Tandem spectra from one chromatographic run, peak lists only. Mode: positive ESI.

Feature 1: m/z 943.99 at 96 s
943.99 100
792.37 46
905.74 41
661.19 36
618.20 34
834.81 34
386.50 30
417.97 30
391.32 29
847.94 29
562.69 28
823.59 28
655.65 26
768.03 26
507.54 25
482.73 23
621.94 23
902.05 23
481.49 23
935.12 23
657.99 21
891.64 19
790.02 17
538.78 16
730.58 16
901.97 16
852.54 15
620.13 12

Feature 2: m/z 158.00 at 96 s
133.98 100
142.99 38
98.96 29
124.97 27
107.46 26
135.47 26
97.96 25
134.48 25
153.96 25
116.93 24
89.95 23
106.96 23
122.16 23
125.48 23
144.97 23
96.98 23
103.78 23
115.96 22
109.58 21
152.95 21
134.94 19
143.99 19
148.95 19
157.97 19
136.94 18
151.78 18
125.00 17
134.03 16

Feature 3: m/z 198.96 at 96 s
156.96 100
174.98 82
140.96 75
138.96 70
158.44 53
57.07 49
158.97 48
143.36 43
170.98 41
59.29 40
88.29 39
175.01 39
91.68 38
124.22 38
124.73 38
148.95 37
92.92 36
134.94 36
117.94 35
120.96 34
159.98 34
194.96 34
139.95 33
178.92 33
192.98 33
95.08 32
122.45 32
118.02 31

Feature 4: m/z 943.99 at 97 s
943.99 100
361.89 29
616.31 22
442.47 21
944.13 21
251.60 20
808.01 18
150.98 18
395.50 17
638.47 17
647.23 17
731.65 17
770.65 16
769.96 15
321.92 14
641.87 13
507.51 13
901.99 13
824.70 12
525.92 11
858.64 11
708.70 8
748.67 7
944.37 6
125.74 4
665.18 3
470.18 2

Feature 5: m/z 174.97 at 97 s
174.97 100
138.96 68
156.96 61
140.96 51
49.12 36
116.98 32
122.95 31
116.47 31
48.47 29
130.01 28
158.97 28
135.94 27
47.73 27
143.99 27
152.95 27
121.31 26
157.97 26
172.96 25
116.93 24
72.53 23
96.34 23
91.31 22
160.21 21
102.95 21
157.95 20
170.71 20
46.34 20
86.37 19

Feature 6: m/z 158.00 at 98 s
115.97 100
124.97 59
133.98 59
106.97 56
97.99 35
134.98 33
142.99 31
107.96 29
97.96 28
116.97 28
134.48 28
93.31 28
144.48 27
88.96 26
98.46 25
116.94 23
138.95 23
117.93 22
86.18 20
120.90 20
133.57 20
134.94 20
137.30 19
84.26 18
146.42 15
55.57 12
143.18 12
126.69 10

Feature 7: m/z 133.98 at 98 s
97.96 100
120.94 47
124.97 46
116.93 24
133.98 16

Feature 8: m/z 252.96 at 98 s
216.94 100
234.95 58
198.93 39
252.96 27
183.91 25
180.92 21
217.94 18
200.92 17
236.93 17
174.98 16
172.97 15
84.54 15
155.09 15
208.42 14
208.93 14
86.46 13
123.98 13
177.93 13
206.93 13
155.97 12
200.94 12
240.94 12
185.32 12
106.98 11
193.91 11
201.93 11
165.93 11
161.92 10

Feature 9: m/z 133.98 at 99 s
124.98 100
115.97 44
133.98 39
69.61 38
89.45 34
116.93 31
120.92 29
50.13 26
125.22 19
106.96 16
125.06 9

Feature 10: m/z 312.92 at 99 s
258.89 100
294.92 90
253.46 34
197.88 34
258.94 34
111.53 32
276.91 31
290.99 31
296.92 29
291.89 29
312.93 29
219.99 28
271.88 28
270.92 28
257.49 27
91.56 26
194.90 25
297.90 25
245.90 24
224.91 23
260.92 22
290.91 22
295.38 22
295.92 22
156.26 21
215.06 21
292.89 20
278.87 19

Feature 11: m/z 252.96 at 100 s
234.94 100
216.94 98
198.93 56
252.95 47
248.94 41
235.95 37
200.92 31
180.92 30
172.97 27
207.89 26
218.94 25
223.93 24
115.47 23
136.98 23
195.91 23
160.91 22
199.92 22
152.95 22
79.66 22
45.79 21
239.94 21
173.93 20
198.56 20
194.02 20
236.94 20
140.98 20
195.11 20
100.73 19

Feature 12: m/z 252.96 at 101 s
234.95 100
198.93 79
216.94 72
252.95 69
230.93 40
218.94 34
208.93 32
236.93 30
240.93 24
135.01 21
156.97 21
168.92 20
102.99 20
120.95 20
168.95 19
212.40 19
147.91 19
180.92 18
235.96 18
167.94 17
177.78 17
237.95 17
113.63 17
234.99 17
71.34 16
142.08 16
199.93 16
200.92 16

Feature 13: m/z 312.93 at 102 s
294.92 100
258.90 93
289.77 75
244.42 64
276.90 64
100.47 56
278.92 55
125.81 53
295.93 53
244.86 51
265.90 51
58.20 49
227.05 48
219.84 45
232.66 44
277.93 44
306.90 44
196.45 43
261.89 43
85.54 42
246.92 42
278.85 42
286.90 40
69.30 38
309.91 37
104.90 36
224.90 36
296.95 36

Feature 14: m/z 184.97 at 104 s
133.98 100
115.97 53
134.98 53
106.97 52
128.95 35
143.48 34
120.96 33
138.97 31
145.95 31
173.97 31
163.96 30
142.98 30
56.85 29
97.96 28
164.47 28
46.75 27
124.97 27
153.99 27
116.00 26
46.98 25
116.47 25
134.95 25
125.97 24
158.93 24
122.95 23
134.49 23
98.07 23
113.75 22

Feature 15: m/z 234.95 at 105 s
216.94 100
234.95 67
198.93 66
168.93 61
180.92 39
182.91 31
178.92 29
66.73 26
81.18 25
95.19 25
174.94 25
135.44 25
183.95 25
88.13 25
143.48 24
160.45 24
186.94 24
120.98 24
203.94 22
150.97 22
234.99 22
122.46 21
183.91 21
152.98 20
158.99 20
182.42 20
185.41 20
212.92 20

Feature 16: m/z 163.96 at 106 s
142.99 100
163.96 67
97.96 66
133.98 63
63.99 59
156.96 59
134.94 57
88.95 55
116.93 55
143.49 55
77.33 52
98.45 52
133.76 49
138.95 49
125.46 45
152.96 45
122.03 43
98.95 42
49.79 41
113.21 41
55.73 28
134.48 20
115.78 19
124.98 15
99.80 13
99.70 11
134.03 11

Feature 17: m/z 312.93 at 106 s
258.89 100
294.92 87
276.91 80
312.93 55
260.90 45
269.92 41
264.91 35
194.91 34
158.91 32
237.36 32
261.78 32
277.93 32
217.94 31
217.05 31
296.91 28
185.90 27
88.37 27
306.87 27
194.95 26
237.87 26
242.90 26
260.92 26
156.91 25
245.90 25
255.87 25
263.90 25
159.11 24
227.89 24

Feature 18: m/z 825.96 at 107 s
825.95 100
675.62 45
355.91 39
548.79 39
357.90 37
273.94 32
581.95 31
625.73 31
234.86 28
253.92 25
689.65 23
693.95 23
565.95 22
685.12 22
635.83 21
245.02 20
787.67 19

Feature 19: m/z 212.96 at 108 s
133.98 100
106.97 49
184.97 35
155.00 35
156.96 29
142.98 29
154.96 28
115.97 27
116.97 25
134.56 25
134.98 25
157.91 25
115.99 25
138.46 25
142.90 25
145.00 25
145.95 24
134.50 23
143.48 23
163.96 22
165.02 22
124.97 21
170.96 21
174.98 21
125.98 20
107.96 20
150.96 20
136.95 20

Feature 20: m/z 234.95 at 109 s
234.95 100
134.95 84
168.92 75
216.95 70
182.92 50
56.76 50
149.91 48
53.84 47
118.44 46
214.95 46
219.12 41
217.47 41
186.94 40
193.90 40
208.91 40
150.92 39
185.92 37
173.94 37
150.97 36
137.00 35
198.92 35
213.92 34
55.61 31
205.93 30
180.92 28
217.95 28
119.01 28
156.89 28

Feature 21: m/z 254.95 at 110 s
234.94 100
198.93 72
252.96 70
236.95 49
174.98 49
180.92 49
235.95 48
183.92 39
216.94 38
97.44 36
254.97 33
62.60 31
239.93 31
252.90 31
199.92 30
94.03 29
76.49 29
89.53 28
50.99 26
157.97 26
217.93 26
158.93 26
179.99 26
138.96 25
151.00 25
193.91 25
45.66 24
120.96 24

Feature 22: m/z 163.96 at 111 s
107.47 100
127.95 72
106.97 70
115.97 68
133.98 60
154.49 58
71.16 56
134.48 52
142.98 52
124.97 48
138.95 48
68.12 47
139.95 38
134.94 33
137.08 31
156.98 31
133.87 28
97.96 16
134.13 15
133.79 11
117.68 9

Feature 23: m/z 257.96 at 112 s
218.94 100
198.92 81
203.92 58
160.46 50
150.97 46
171.08 46
242.95 46
216.92 43
234.95 42
115.03 41
192.96 40
190.42 39
250.86 39
153.20 38
248.94 38
116.91 37
185.90 37
196.95 37
208.93 36
235.95 35
140.13 34
200.95 33
236.94 33
182.91 32
195.91 32
255.95 32
253.94 32
59.13 31

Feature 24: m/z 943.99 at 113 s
943.99 100
675.22 62
368.47 45
355.73 43
395.49 40
404.49 38
789.96 37
922.04 36
944.10 36
863.98 35
480.51 34
837.56 33
908.00 33
902.03 32
814.01 31
750.66 30
769.94 30
339.90 29
677.98 27
790.02 27
483.96 26
735.18 26
342.47 24
275.01 23
842.59 23
752.77 22
57.82 4

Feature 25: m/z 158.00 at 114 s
133.98 100
142.98 53
134.94 42
88.97 35
98.46 28
125.00 28
122.63 26
134.49 25
143.48 25
115.97 24
106.96 24
134.98 24
143.98 23
118.48 22
116.97 22
88.95 22
118.92 21
124.98 20
139.27 20
52.46 20
120.94 19
136.48 19
107.00 17
148.95 16
116.93 16
111.64 14
123.94 13
152.95 11

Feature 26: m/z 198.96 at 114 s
138.95 100
174.97 91
122.95 83
158.97 62
156.97 60
87.90 36
77.09 35
86.95 35
68.49 30
73.40 30
134.95 30
175.97 29
96.13 28
115.13 28
118.61 28
120.95 28
198.94 28
118.42 27
152.93 27
140.96 27
152.96 26
78.91 26
107.94 26
118.93 26
157.96 26
176.98 26
106.99 25
55.57 24

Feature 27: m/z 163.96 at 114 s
134.94 100
120.94 77
124.98 61
143.48 59
142.98 58
106.96 48
88.95 47
115.97 47
123.02 46
133.98 45
138.96 39
133.56 31
117.40 25
97.96 12

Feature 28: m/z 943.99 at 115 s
943.98 100
885.20 31
739.63 29
859.78 26
944.11 25
399.98 24
781.67 24
829.61 23
855.66 23
647.26 22
925.76 22
424.47 21
449.01 20
828.78 20
299.14 19
841.59 19
922.04 19
902.02 19
692.68 16
788.26 16
256.48 15
921.98 13
850.85 13
877.61 11
481.57 10
936.51 9
658.29 5
902.12 5

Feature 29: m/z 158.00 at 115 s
88.95 100
133.98 93
115.97 89
124.97 81
97.97 81
134.94 72
116.93 66
137.97 55
135.98 54
117.47 52
56.14 50
125.48 48
142.99 47
121.94 45
134.48 45
91.94 45
134.98 44
73.35 41
125.01 39
73.73 37
97.95 32
117.84 32
144.98 29
140.97 24
98.96 17
122.02 16
125.37 15
125.54 15

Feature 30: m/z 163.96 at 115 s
133.98 100
124.97 47
115.97 46
142.99 31
97.96 30
152.96 27
95.98 26
161.98 26
116.93 25
143.01 25
137.95 23
140.52 21
79.76 19
136.95 19
106.97 19
117.12 18
145.94 17
115.49 15
134.94 13
125.08 12
61.93 7
134.30 6
134.34 5

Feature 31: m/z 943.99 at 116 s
943.99 100
797.72 34
362.01 29
649.67 25
451.50 23
677.35 22
734.71 21
290.52 21
507.49 21
482.98 18
124.42 18
732.14 17
498.51 17
595.80 16
565.97 16
790.00 13
944.09 12
500.08 12
525.94 10
657.99 10
624.65 10
226.53 7

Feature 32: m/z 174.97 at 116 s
156.97 100
140.96 85
138.96 79
157.97 72
174.97 71
97.96 69
120.98 53
158.97 53
124.99 52
125.48 49
142.97 46
170.96 43
135.95 41
144.38 39
135.97 38
150.81 36
163.96 36
116.94 36
116.97 33
122.95 31
134.94 30
168.97 28
120.95 27
105.88 27
73.67 24
157.11 13
166.46 10

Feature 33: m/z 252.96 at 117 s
234.95 100
198.93 52
216.94 29
180.92 27
235.94 27
252.95 14
135.38 14
218.94 14
70.19 13
55.94 12
185.16 11
193.92 11
199.92 11
132.91 11
183.91 11
116.63 11
116.45 10
99.99 10
164.93 10
172.97 10
173.14 10
167.12 10
192.98 10
194.92 10
231.93 10
172.01 9
213.42 9
122.95 9

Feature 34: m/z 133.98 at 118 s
133.98 100
125.98 53
122.96 50
115.97 49
120.94 35
116.94 34

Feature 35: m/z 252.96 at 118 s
234.95 100
198.93 66
216.94 40
235.95 16
252.96 15
176.95 14
87.23 13
121.16 13
157.93 13
164.92 13
227.90 13
182.94 12
138.98 12
236.95 12
71.44 12
120.52 11
248.94 11
231.93 11
160.93 11
182.65 11
194.91 11
86.07 11
91.05 11
190.55 11
200.92 11
80.31 10
136.20 10
219.93 10

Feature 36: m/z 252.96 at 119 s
234.95 100
198.93 67
216.94 27
252.96 25
216.94 24
174.99 24
235.94 22
208.96 19
218.94 18
81.49 18
216.99 17
90.94 16
186.94 16
113.46 15
80.99 15
236.95 15
186.84 14
54.58 14
91.23 14
167.94 14
200.93 14
55.47 14
131.58 14
148.04 14
158.93 14
91.66 13
236.90 13
190.42 13

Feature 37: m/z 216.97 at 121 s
173.93 100
138.97 56
101.95 53
136.90 53
162.98 53
174.96 46
162.00 45
91.61 44
116.94 42
156.98 42
200.00 42
140.91 41
176.93 39
186.93 39
168.91 38
132.91 35
194.90 33
158.93 25
148.93 19
169.64 8
196.07 5

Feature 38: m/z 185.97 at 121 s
142.98 100
172.97 77
124.97 72
106.97 68
97.96 60
107.96 59
133.98 53
116.97 41
143.98 38
145.95 38
124.24 37
163.96 36
125.97 35
134.48 34
156.97 33
135.49 32
115.97 31
134.98 31
127.94 30
89.20 27
119.97 27
139.98 25
111.40 25
140.96 24
165.63 24
122.96 22
155.70 22
174.97 22

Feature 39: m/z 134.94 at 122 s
124.97 100
97.96 64
106.97 53
89.47 47
116.93 45
107.96 34
134.94 30

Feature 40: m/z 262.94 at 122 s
234.95 100
183.91 83
243.41 61
174.99 58
134.73 54
77.22 52
239.94 51
157.52 50
182.98 50
104.78 50
204.93 49
164.93 48
237.96 48
84.86 47
216.93 47
228.93 47
235.96 46
180.94 44
199.92 44
230.92 42
198.93 41
120.31 39
214.96 39
236.94 38
238.88 38
129.80 35
226.93 34
212.91 32

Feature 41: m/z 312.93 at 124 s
276.91 100
294.92 69
258.89 61
270.42 50
156.89 42
254.88 39
278.92 38
295.93 38
264.40 37
293.89 36
226.40 36
267.93 36
294.96 35
215.89 33
248.90 33
269.92 33
286.90 33
165.45 32
168.20 32
218.92 30
279.71 30
237.90 30
251.91 30
205.64 29
227.88 29
276.94 29
272.88 28
260.91 27

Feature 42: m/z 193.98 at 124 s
174.98 100
152.96 71
134.94 61
130.91 55
162.04 52
164.98 51
154.00 48
101.76 46
170.97 46
188.98 45
138.93 43
147.93 40
116.93 38
158.97 36
59.09 32
164.45 32
135.94 27
153.00 22
137.51 16

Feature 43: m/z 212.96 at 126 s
133.98 100
142.98 60
172.98 54
163.96 44
136.94 40
116.97 40
124.98 40
107.47 39
115.97 39
97.96 38
106.97 37
125.47 36
116.94 36
168.96 36
118.93 35
164.41 35
116.47 34
104.96 34
138.95 33
152.95 33
134.48 32
143.48 32
170.93 31
176.98 31
179.07 31
107.96 30
192.96 30
160.91 29

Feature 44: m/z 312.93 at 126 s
294.92 100
276.91 75
258.89 43
296.91 35
216.40 34
239.95 34
275.38 31
282.38 31
238.50 29
292.38 29
310.92 28
63.43 27
164.77 27
195.91 26
288.90 26
154.91 25
210.47 25
269.93 25
264.90 24
287.42 24
240.64 24
310.96 23
276.97 22
181.98 22
222.91 21
226.21 21
271.93 21
170.91 20

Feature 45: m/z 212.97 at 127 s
124.97 100
213.11 70
212.91 67
203.93 64
136.48 63
163.96 63
142.98 62
106.96 61
88.96 60
97.96 58
135.97 57
120.96 56
160.94 55
134.48 52
154.96 52
164.48 52
212.97 52
107.96 51
116.97 51
138.95 51
115.97 49
154.08 49
175.94 49
143.49 48
68.30 46
158.97 43
127.04 42
115.05 41

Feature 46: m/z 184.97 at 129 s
133.98 100
106.96 60
88.96 39
138.97 36
124.97 35
156.97 27
97.96 25
142.98 24
77.32 23
111.49 23
136.96 22
120.95 21
169.00 21
116.47 20
115.97 19
143.98 19
125.47 19
103.94 19
107.46 18
134.47 18
139.95 18
133.94 17
143.95 17
137.95 16
170.99 16
97.99 16
116.94 16
143.48 15

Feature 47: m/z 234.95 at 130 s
198.93 100
208.93 64
216.94 48
58.10 41
134.94 40
173.95 37
204.96 37
168.98 36
212.92 35
174.39 34
132.98 33
200.92 32
234.95 31
93.77 30
174.98 30
124.25 30
218.94 28
198.97 27
217.93 27
152.91 27
90.33 25
183.91 22
209.93 20
205.05 18
225.17 17
216.96 17
173.92 16
209.96 14

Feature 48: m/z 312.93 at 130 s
276.91 100
294.92 86
258.90 68
260.91 61
222.98 54
296.92 54
197.04 49
105.04 46
165.44 46
239.95 45
243.94 45
256.92 45
130.03 44
251.91 43
298.89 43
256.90 42
186.92 41
222.94 41
87.26 40
269.92 40
247.80 39
142.65 38
162.48 37
267.91 35
299.89 35
153.58 34
134.94 33
289.90 33

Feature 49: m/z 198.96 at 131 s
156.96 100
174.97 53
138.95 35
176.98 32
120.95 31
122.95 31
135.53 25
142.79 22
134.94 20
85.92 19
121.96 19
82.14 18
157.97 18
124.20 18
174.80 18
59.35 18
116.93 18
123.94 17
51.64 16
127.36 16
194.92 16
139.96 16
55.04 16
170.96 15
87.17 15
115.98 15
135.94 15
140.96 15

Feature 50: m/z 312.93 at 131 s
276.91 100
294.93 68
260.89 60
312.92 58
273.90 52
224.89 49
227.89 46
288.89 46
295.91 46
201.05 44
219.08 44
296.92 42
278.91 40
244.90 38
263.90 38
246.90 37
192.87 36
204.81 35
284.42 35
176.94 33
100.94 32
179.31 32
240.90 30
286.91 30
202.86 29
175.40 29
258.90 29
274.91 29

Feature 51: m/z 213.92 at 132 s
124.98 100
115.97 91
142.99 91
134.99 61
107.46 60
162.92 57
97.96 53
182.15 53
134.47 52
172.97 52
176.91 52
136.96 51
122.96 50
194.91 49
134.95 48
164.93 48
106.97 45
133.98 44
132.90 43
138.95 43
168.97 42
170.15 42
184.97 42
168.92 41
104.96 40
161.95 40
176.97 40
201.44 38

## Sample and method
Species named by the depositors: Actinomyces
Mass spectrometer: maXis
Data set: ICBG Stuffs Upload
Keywords: proteomics
